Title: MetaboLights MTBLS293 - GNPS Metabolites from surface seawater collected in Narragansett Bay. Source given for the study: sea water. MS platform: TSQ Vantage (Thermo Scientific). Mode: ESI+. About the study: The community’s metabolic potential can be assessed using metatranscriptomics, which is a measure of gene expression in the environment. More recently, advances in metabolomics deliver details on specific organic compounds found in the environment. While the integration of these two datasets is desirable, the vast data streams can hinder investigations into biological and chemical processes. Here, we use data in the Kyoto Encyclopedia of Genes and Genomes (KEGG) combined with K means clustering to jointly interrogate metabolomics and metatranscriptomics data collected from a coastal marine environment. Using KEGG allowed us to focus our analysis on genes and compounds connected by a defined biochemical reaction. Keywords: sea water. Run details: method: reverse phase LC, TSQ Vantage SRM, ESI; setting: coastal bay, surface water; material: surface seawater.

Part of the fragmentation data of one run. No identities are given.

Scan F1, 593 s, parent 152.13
m/z 89.03, intensità 10;
m/z 89.90, intensità 5;
m/z 95.98, intensità 5;
m/z 107.00, intensità 7;
m/z 107.88, intensità 64;
m/z 110.03, intensità 23;
m/z 110.84, intensità 100;
m/z 124.02, intensità 34;
m/z 130.40, intensità 11;
m/z 131.00, intensità 81;
m/z 131.65, intensità 50;
m/z 134.11, intensità 46;
m/z 135.11, intensità 27;
m/z 139.80, intensità 26;
m/z 140.33, intensità 12;
m/z 143.07, intensità 11;
m/z 146.95, intensità 6;
m/z 152.02, intensità 62

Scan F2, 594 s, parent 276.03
m/z 163.03, intensità 6;
m/z 193.30, intensità 5;
m/z 221.17, intensità 4;
m/z 225.03, intensità 5;
m/z 231.99, intensità 4;
m/z 234.00, intensità 10;
m/z 234.90, intensità 100;
m/z 240.41, intensità 4;
m/z 240.99, intensità 11;
m/z 245.25, intensità 5;
m/z 257.30, intensità 12;
m/z 258.19, intensità 13;
m/z 258.92, intensità 13;
m/z 276.29, intensità 18

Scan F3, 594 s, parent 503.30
m/z 235.18, intensità 13;
m/z 268.09, intensità 6;
m/z 278.80, intensità 5;
m/z 280.88, intensità 6;
m/z 284.25, intensità 4;
m/z 322.52, intensità 7;
m/z 385.24, intensità 5;
m/z 398.84, intensità 4;
m/z 441.03, intensità 31;
m/z 459.06, intensità 14;
m/z 467.83, intensità 10;
m/z 472.17, intensità 8;
m/z 486.35, intensità 5;
m/z 487.07, intensità 100

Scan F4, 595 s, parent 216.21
m/z 142.03, intensità 5;
m/z 154.14, intensità 8;
m/z 170.04, intensità 7;
m/z 171.05, intensità 13;
m/z 173.28, intensità 5;
m/z 174.89, intensità 55;
m/z 198.03, intensità 100;
m/z 198.89, intensità 33;
m/z 207.20, intensità 7;
m/z 215.94, intensità 43

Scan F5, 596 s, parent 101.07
m/z 58.93, intensità 25;
m/z 59.87, intensità 100;
m/z 82.90, intensità 14;
m/z 91.45, intensità 5;
m/z 92.05, intensità 10

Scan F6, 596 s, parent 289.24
m/z 87.95, intensità 7;
m/z 144.96, intensità 22;
m/z 173.10, intensità 8;
m/z 177.08, intensità 9;
m/z 199.50, intensità 12;
m/z 217.09, intensità 7;
m/z 220.88, intensità 19;
m/z 225.28, intensità 5;
m/z 229.23, intensità 7;
m/z 232.31, intensità 11;
m/z 242.93, intensità 39;
m/z 244.12, intensità 4;
m/z 245.05, intensità 6;
m/z 247.34, intensità 7;
m/z 247.94, intensità 100;
m/z 253.11, intensità 17;
m/z 257.25, intensità 10;
m/z 261.37, intensità 11;
m/z 266.83, intensità 8;
m/z 271.09, intensità 52;
m/z 279.79, intensità 5

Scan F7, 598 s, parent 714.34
m/z 322.09, intensità 5;
m/z 336.87, intensità 5;
m/z 435.10, intensità 20;
m/z 435.70, intensità 5;
m/z 479.88, intensità 4;
m/z 500.06, intensità 73;
m/z 519.33, intensità 4;
m/z 536.94, intensità 7;
m/z 554.23, intensità 12;
m/z 564.23, intensità 100;
m/z 565.54, intensità 4;
m/z 582.18, intensità 43;
m/z 602.78, intensità 4;
m/z 611.62, intensità 5;
m/z 621.25, intensità 35;
m/z 639.31, intensità 10;
m/z 678.01, intensità 5;
m/z 696.31, intensità 27;
m/z 697.18, intensità 7

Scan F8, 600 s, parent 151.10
m/z 88.85, intensità 61;
m/z 106.87, intensità 9;
m/z 109.83, intensità 100;
m/z 123.07, intensità 20;
m/z 127.94, intensità 7;
m/z 129.92, intensità 51;
m/z 130.44, intensità 34;
m/z 133.09, intensità 59;
m/z 134.02, intensità 7;
m/z 138.72, intensità 19;
m/z 139.30, intensità 11;
m/z 150.99, intensità 12

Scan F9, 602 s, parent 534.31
m/z 499.17, intensità 6;
m/z 500.24, intensità 11;
m/z 517.13, intensità 15;
m/z 518.22, intensità 100

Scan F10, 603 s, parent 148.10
m/z 68.04, intensità 20;
m/z 70.16, intensità 12;
m/z 101.96, intensità 7;
m/z 126.89, intensità 28;
m/z 127.57, intensità 98;
m/z 128.13, intensità 8;
m/z 129.99, intensità 45;
m/z 131.03, intensità 18;
m/z 135.28, intensità 50;
m/z 136.44, intensità 33;
m/z 147.90, intensità 100

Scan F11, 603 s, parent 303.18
m/z 168.88, intensità 3;
m/z 208.78, intensità 3;
m/z 218.95, intensità 3;
m/z 221.00, intensità 2;
m/z 246.37, intensità 4;
m/z 247.23, intensità 4;
m/z 256.32, intensità 8;
m/z 256.90, intensità 40;
m/z 257.62, intensità 3;
m/z 258.13, intensità 3;
m/z 259.16, intensità 12;
m/z 260.87, intensità 9;
m/z 261.95, intensità 61;
m/z 262.82, intensità 60;
m/z 265.00, intensità 9;
m/z 266.98, intensità 20;
m/z 273.12, intensità 4;
m/z 274.07, intensità 4;
m/z 285.00, intensità 32;
m/z 286.03, intensità 5;
m/z 303.18, intensità 100

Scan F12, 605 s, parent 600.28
m/z 241.15, intensità 27;
m/z 403.29, intensità 13;
m/z 420.91, intensità 8;
m/z 441.53, intensità 7;
m/z 469.11, intensità 10;
m/z 484.32, intensità 13;
m/z 526.98, intensità 12;
m/z 537.68, intensità 14;
m/z 546.38, intensità 18;
m/z 547.27, intensità 82;
m/z 556.37, intensità 12;
m/z 558.65, intensità 16;
m/z 564.19, intensità 36;
m/z 564.73, intensità 100;
m/z 568.42, intensità 12;
m/z 581.87, intensità 19;
m/z 583.49, intensità 29

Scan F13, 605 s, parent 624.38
m/z 227.13, intensità 11;
m/z 265.25, intensità 41;
m/z 309.63, intensità 11;
m/z 330.34, intensità 26;
m/z 464.78, intensità 8;
m/z 481.29, intensità 11;
m/z 527.03, intensità 7;
m/z 539.24, intensità 17;
m/z 571.00, intensità 100;
m/z 587.90, intensità 22;
m/z 591.15, intensità 27;
m/z 606.43, intensità 46

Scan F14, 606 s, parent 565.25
m/z 183.39, intensità 22;
m/z 219.13, intensità 9;
m/z 241.05, intensità 29;
m/z 323.58, intensità 30;
m/z 430.95, intensità 17;
m/z 506.54, intensità 9;
m/z 511.21, intensità 15;
m/z 529.96, intensità 11;
m/z 547.13, intensità 100;
m/z 548.18, intensità 50

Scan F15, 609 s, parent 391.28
m/z 121.95, intensità 7;
m/z 148.88, intensità 99;
m/z 149.90, intensità 95;
m/z 151.05, intensità 18;
m/z 166.98, intensità 22;
m/z 168.04, intensità 10;
m/z 169.07, intensità 16;
m/z 202.22, intensità 14;
m/z 232.80, intensità 15;
m/z 234.24, intensità 10;
m/z 235.04, intensità 13;
m/z 251.76, intensità 16;
m/z 261.40, intensità 11;
m/z 279.89, intensità 20;
m/z 280.91, intensità 14;
m/z 282.17, intensità 17;
m/z 291.19, intensità 13;
m/z 293.26, intensità 12;
m/z 295.24, intensità 10;
m/z 300.73, intensità 16;
m/z 303.20, intensità 12;
m/z 322.37, intensità 9;
m/z 329.38, intensità 4;
m/z 347.13, intensità 48;
m/z 347.92, intensità 8;
m/z 361.29, intensità 7;
m/z 375.13, intensità 100;
m/z 376.13, intensità 19

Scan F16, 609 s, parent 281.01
m/z 89.00, intensità 12;
m/z 103.03, intensità 18;
m/z 109.22, intensità 12;
m/z 131.00, intensità 39;
m/z 146.94, intensità 59;
m/z 160.80, intensità 28;
m/z 165.09, intensità 30;
m/z 168.13, intensità 13;
m/z 189.21, intensità 56;
m/z 190.85, intensità 26;
m/z 197.31, intensità 14;
m/z 205.38, intensità 21;
m/z 207.15, intensità 22;
m/z 209.99, intensità 34;
m/z 220.92, intensità 11;
m/z 223.15, intensità 13;
m/z 227.07, intensità 23;
m/z 234.76, intensità 100;
m/z 236.25, intensità 15;
m/z 240.02, intensità 17;
m/z 245.11, intensità 34;
m/z 250.10, intensità 20;
m/z 257.74, intensità 12;
m/z 261.82, intensità 26;
m/z 263.11, intensità 89;
m/z 264.95, intensità 12;
m/z 270.63, intensità 23;
m/z 281.15, intensità 19

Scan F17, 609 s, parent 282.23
m/z 134.11, intensità 11;
m/z 211.04, intensità 5;
m/z 237.06, intensità 100;
m/z 264.41, intensità 4;
m/z 282.21, intensità 16

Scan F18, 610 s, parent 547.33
m/z 174.99, intensità 14;
m/z 177.07, intensità 76;
m/z 218.76, intensità 8;
m/z 221.05, intensità 36;
m/z 265.04, intensità 52;
m/z 309.14, intensità 35;
m/z 316.22, intensità 5;
m/z 327.13, intensità 29;
m/z 353.16, intensità 18;
m/z 364.36, intensità 5;
m/z 371.44, intensità 27;
m/z 397.87, intensità 6;
m/z 415.29, intensità 9;
m/z 433.18, intensità 16;
m/z 459.32, intensità 11;
m/z 474.73, intensità 11;
m/z 503.08, intensità 100;
m/z 505.74, intensità 13;
m/z 511.20, intensità 4;
m/z 514.67, intensità 12;
m/z 529.35, intensità 42;
m/z 530.45, intensità 6;
m/z 538.20, intensità 13;
m/z 543.29, intensità 6

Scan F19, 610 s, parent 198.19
m/z 68.86, intensità 5;
m/z 81.03, intensità 5;
m/z 82.99, intensità 5;
m/z 84.00, intensità 5;
m/z 96.94, intensità 9;
m/z 98.08, intensità 6;
m/z 108.10, intensità 5;
m/z 111.00, intensità 6;
m/z 157.95, intensità 100;
m/z 181.04, intensità 23

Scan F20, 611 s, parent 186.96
m/z 87.86, intensità 9;
m/z 96.85, intensità 22;
m/z 114.83, intensità 32;
m/z 124.77, intensità 46;
m/z 130.08, intensità 6;
m/z 137.16, intensità 6;
m/z 142.87, intensità 42;
m/z 145.89, intensità 100;
m/z 163.72, intensità 9;
m/z 169.02, intensità 21;
m/z 170.01, intensità 4;
m/z 187.02, intensità 8

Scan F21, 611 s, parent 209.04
m/z 71.82, intensità 7;
m/z 110.89, intensità 12;
m/z 127.18, intensità 12;
m/z 133.24, intensità 5;
m/z 134.84, intensità 7;
m/z 139.05, intensità 10;
m/z 148.97, intensità 26;
m/z 150.26, intensità 6;
m/z 151.06, intensità 13;
m/z 163.10, intensità 24;
m/z 167.02, intensità 12;
m/z 167.97, intensità 51;
m/z 176.91, intensità 5;
m/z 188.45, intensità 10;
m/z 191.15, intensità 100;
m/z 192.33, intensità 4;
m/z 193.89, intensità 15;
m/z 196.92, intensità 10;
m/z 209.09, intensità 50

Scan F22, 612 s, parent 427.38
m/z 128.96, intensità 30;
m/z 147.01, intensità 4;
m/z 208.98, intensità 4;
m/z 229.07, intensità 6;
m/z 230.14, intensità 7;
m/z 247.01, intensità 14;
m/z 268.93, intensità 100;
m/z 278.75, intensità 7;
m/z 286.55, intensità 8;
m/z 287.16, intensità 19;
m/z 301.17, intensità 6;
m/z 315.25, intensità 7;
m/z 329.06, intensità 9;
m/z 332.99, intensità 7;
m/z 338.08, intensità 6;
m/z 356.18, intensità 7;
m/z 373.12, intensità 8;
m/z 390.94, intensità 26;
m/z 392.16, intensità 28;
m/z 409.25, intensità 12;
m/z 410.04, intensità 11

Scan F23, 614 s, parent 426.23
m/z 228.77, intensità 6;
m/z 229.29, intensità 11;
m/z 247.10, intensità 5;
m/z 373.24, intensità 21;
m/z 391.03, intensità 100;
m/z 391.55, intensità 7;
m/z 408.19, intensità 7;
m/z 409.14, intensità 8

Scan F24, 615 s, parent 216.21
m/z 156.97, intensità 6;
m/z 171.12, intensità 10;
m/z 174.93, intensità 49;
m/z 197.94, intensità 100;
m/z 199.08, intensità 20;
m/z 215.90, intensità 50

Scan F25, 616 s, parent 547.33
m/z 177.00, intensità 18;
m/z 190.63, intensità 10;
m/z 235.02, intensità 7;
m/z 278.98, intensità 5;
m/z 295.32, intensità 6;
m/z 394.91, intensità 5;
m/z 485.03, intensità 40;
m/z 485.98, intensità 8;
m/z 503.93, intensità 16;
m/z 512.21, intensità 4;
m/z 513.21, intensità 4;
m/z 530.26, intensità 9;
m/z 531.20, intensità 100

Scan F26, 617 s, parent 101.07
m/z 58.94, intensità 27;
m/z 59.82, intensità 100;
m/z 80.11, intensità 9;
m/z 82.93, intensità 31

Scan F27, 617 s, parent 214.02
m/z 84.91, intensità 11;
m/z 88.12, intensità 6;
m/z 140.85, intensità 4;
m/z 152.07, intensità 5;
m/z 154.04, intensità 36;
m/z 155.12, intensità 10;
m/z 158.06, intensità 21;
m/z 167.12, intensità 30;
m/z 168.00, intensità 8;
m/z 169.35, intensità 5;
m/z 171.09, intensità 32;
m/z 172.85, intensità 34;
m/z 175.85, intensità 4;
m/z 179.04, intensità 5;
m/z 181.78, intensità 4;
m/z 194.81, intensità 8;
m/z 196.13, intensità 100;
m/z 196.85, intensità 7;
m/z 213.63, intensità 4;
m/z 214.21, intensità 49

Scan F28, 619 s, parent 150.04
m/z 105.98, intensità 12;
m/z 129.46, intensità 100;
m/z 138.17, intensità 58;
m/z 149.98, intensità 9

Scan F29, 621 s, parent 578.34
m/z 309.20, intensità 6;
m/z 367.82, intensità 4;
m/z 474.22, intensità 6;
m/z 518.37, intensità 9;
m/z 532.56, intensità 6;
m/z 542.93, intensità 4;
m/z 543.51, intensità 15;
m/z 561.18, intensità 64;
m/z 562.22, intensità 100

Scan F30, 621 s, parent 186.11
m/z 130.16, intensità 7;
m/z 140.90, intensità 7;
m/z 144.10, intensità 5;
m/z 144.90, intensità 35;
m/z 158.16, intensità 6;
m/z 168.02, intensità 9;
m/z 168.95, intensità 100;
m/z 176.44, intensità 12;
m/z 186.22, intensità 17
